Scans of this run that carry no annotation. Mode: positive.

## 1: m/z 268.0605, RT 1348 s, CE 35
121.128,3
178.164,3
212.243,100
227.035,16
249.310,3
250.092,25
252.196,6
253.738,3

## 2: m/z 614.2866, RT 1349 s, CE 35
199.943,37
287.277,18
309.157,31
400.419,27
525.944,68
542.185,50
558.047,14
567.913,56
569.830,46
572.722,100
577.962,60
578.580,33
595.899,80
596.743,20

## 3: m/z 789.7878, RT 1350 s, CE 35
353.101,42
442.307,50
654.664,13
725.870,16
762.588,26
768.079,32
775.904,100

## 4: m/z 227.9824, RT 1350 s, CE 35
186.902,100
200.029,5
210.089,13

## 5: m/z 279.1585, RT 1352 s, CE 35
148.956,34
167.077,7
204.983,100
237.933,11
261.017,8

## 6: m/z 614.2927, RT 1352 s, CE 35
316.261,30
482.365,46
517.264,17
567.888,39
568.490,41
574.114,30
577.824,88
596.282,58
597.716,81
605.464,100

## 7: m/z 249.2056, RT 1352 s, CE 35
101.059,3
114.950,28
116.935,9
122.866,3
133.038,3
172.989,100
175.130,4
193.177,9
203.112,5
205.024,3
207.947,7
221.083,4
230.958,32

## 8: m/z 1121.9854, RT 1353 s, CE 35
766.167,9
778.088,11
779.161,4
858.096,6
878.068,30
879.104,6
890.127,52
891.238,5
990.148,100
991.211,10

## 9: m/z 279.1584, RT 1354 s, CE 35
148.939,32
167.036,10
204.844,100
237.243,5
237.952,17
260.975,12

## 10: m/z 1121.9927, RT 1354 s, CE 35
546.220,3
645.967,4
666.306,3
667.223,6
766.178,8
778.143,31
779.017,6
790.169,6
858.232,10
878.089,26
879.033,8
890.286,27
990.178,100
991.212,11

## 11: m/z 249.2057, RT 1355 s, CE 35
100.981,6
114.957,21
117.071,13
137.086,3
149.070,4
173.140,100
175.062,9
189.088,4
193.184,10
203.122,11
205.174,5
207.028,6
207.962,9
209.049,5
231.106,30
234.201,4

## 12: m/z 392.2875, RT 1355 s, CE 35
149.016,100
150.126,40
166.899,16
247.113,4
278.990,7
280.075,17
321.091,5
346.234,6
347.052,7
348.970,12
350.936,10
352.086,5
365.962,3
373.981,38
375.138,17
383.774,13

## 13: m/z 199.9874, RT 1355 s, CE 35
82.984,3
111.132,5
158.889,100
182.089,6

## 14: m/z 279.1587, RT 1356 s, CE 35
149.060,28
166.973,7
204.924,100
237.978,14
260.870,10

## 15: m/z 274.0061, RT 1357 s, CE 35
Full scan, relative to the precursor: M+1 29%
109.044,17
118.991,8
147.020,7
161.120,11
163.084,26
165.123,7
172.053,7
187.868,7
189.148,19
191.188,13
192.069,13
203.252,24
216.201,10
216.977,10
230.035,22
232.981,85
245.069,13
245.953,22
250.968,42
253.224,16
256.145,100
257.151,9

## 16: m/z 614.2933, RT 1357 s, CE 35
417.932,34
446.100,9
488.876,30
515.926,11
567.576,56
569.678,23
575.706,44
585.931,6
590.664,15
595.705,33
596.703,100
607.964,37

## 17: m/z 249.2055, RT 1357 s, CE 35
101.077,4
114.935,52
116.950,18
151.077,4
171.058,3
173.059,100
174.820,9
191.078,6
193.075,8
207.944,6
209.019,7
221.192,8
231.010,45

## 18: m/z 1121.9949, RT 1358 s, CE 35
658.356,4
678.109,3
695.240,4
746.033,6
766.039,13
778.071,22
858.188,8
870.386,4
878.173,37
879.273,7
890.175,34
891.204,11
970.147,5
990.195,100
991.257,9

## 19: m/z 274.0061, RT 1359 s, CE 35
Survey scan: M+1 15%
149.140,14
151.137,3
153.992,3
161.111,4
163.166,14
175.174,7
187.891,5
203.189,18
205.246,9
217.067,14
218.017,8
230.025,11
231.063,12
233.020,72
233.780,6
246.726,5
250.838,8
255.128,59
256.012,100
256.897,15

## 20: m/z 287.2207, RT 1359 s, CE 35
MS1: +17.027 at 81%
111.078,7
119.140,6
124.929,6
187.107,19
189.011,7
191.123,5
197.820,5
199.026,9
205.101,7
212.999,6
223.109,18
227.115,8
241.094,8
243.021,10
245.956,39
256.922,7
258.288,16
269.141,100
270.114,35
271.104,35
272.179,8
278.798,6

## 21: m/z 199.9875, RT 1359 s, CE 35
158.888,100
182.055,8

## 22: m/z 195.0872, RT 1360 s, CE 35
110.018,3
132.943,4
137.984,100
150.985,8
167.165,3
176.861,61

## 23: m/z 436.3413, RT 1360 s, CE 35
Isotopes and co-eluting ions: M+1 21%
261.914,4
270.326,5
283.020,3
302.217,3
310.291,4
324.978,3
334.838,8
337.970,4
341.171,6
347.245,3
353.675,17
390.978,98
392.120,100
395.858,14
401.101,8
409.752,8
419.115,45
420.390,3
430.651,20

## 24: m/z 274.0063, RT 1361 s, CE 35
95.019,19
134.939,21
153.929,9
162.999,8
171.031,9
175.187,20
189.095,10
201.060,40
207.079,11
213.923,8
214.793,17
217.175,31
225.106,17
230.118,8
231.185,16
232.966,92
245.251,11
250.976,29
255.222,98
255.933,100
256.790,17
258.127,19

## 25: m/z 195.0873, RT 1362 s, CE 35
89.020,6
110.035,3
138.014,100
151.009,7
176.917,59

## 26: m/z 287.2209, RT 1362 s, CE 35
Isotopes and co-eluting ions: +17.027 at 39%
124.978,32
149.159,12
163.205,15
173.202,9
178.861,7
185.218,11
188.924,13
198.961,41
223.116,36
225.107,14
227.170,17
228.163,7
231.176,20
241.148,11
244.874,15
246.002,61
251.193,11
258.256,11
259.277,11
268.330,100
271.046,49
272.950,11

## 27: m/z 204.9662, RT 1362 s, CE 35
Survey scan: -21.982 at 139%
109.030,6
111.072,6
114.956,6
121.096,9
123.116,5
132.998,12
135.052,18
144.162,3
148.989,62
151.158,3
159.044,59
161.141,14
163.128,57
164.030,85
176.852,29
180.896,20
181.971,18
187.063,100
190.012,51

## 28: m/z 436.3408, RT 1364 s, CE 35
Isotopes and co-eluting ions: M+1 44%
149.011,5
391.043,100

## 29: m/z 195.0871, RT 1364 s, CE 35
137.985,100
151.004,5
176.861,64

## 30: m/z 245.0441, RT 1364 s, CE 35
120.851,5
143.032,4
145.185,5
157.032,11
170.858,4
174.000,6
182.943,4
185.048,5
196.949,7
199.134,7
201.154,11
216.996,8
227.194,100
228.058,10
228.929,4

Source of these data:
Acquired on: LTQ-FT (Thermo Fisher Scientific)
Run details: blank injection
Study: LC-MS analysis of parsley
Accession: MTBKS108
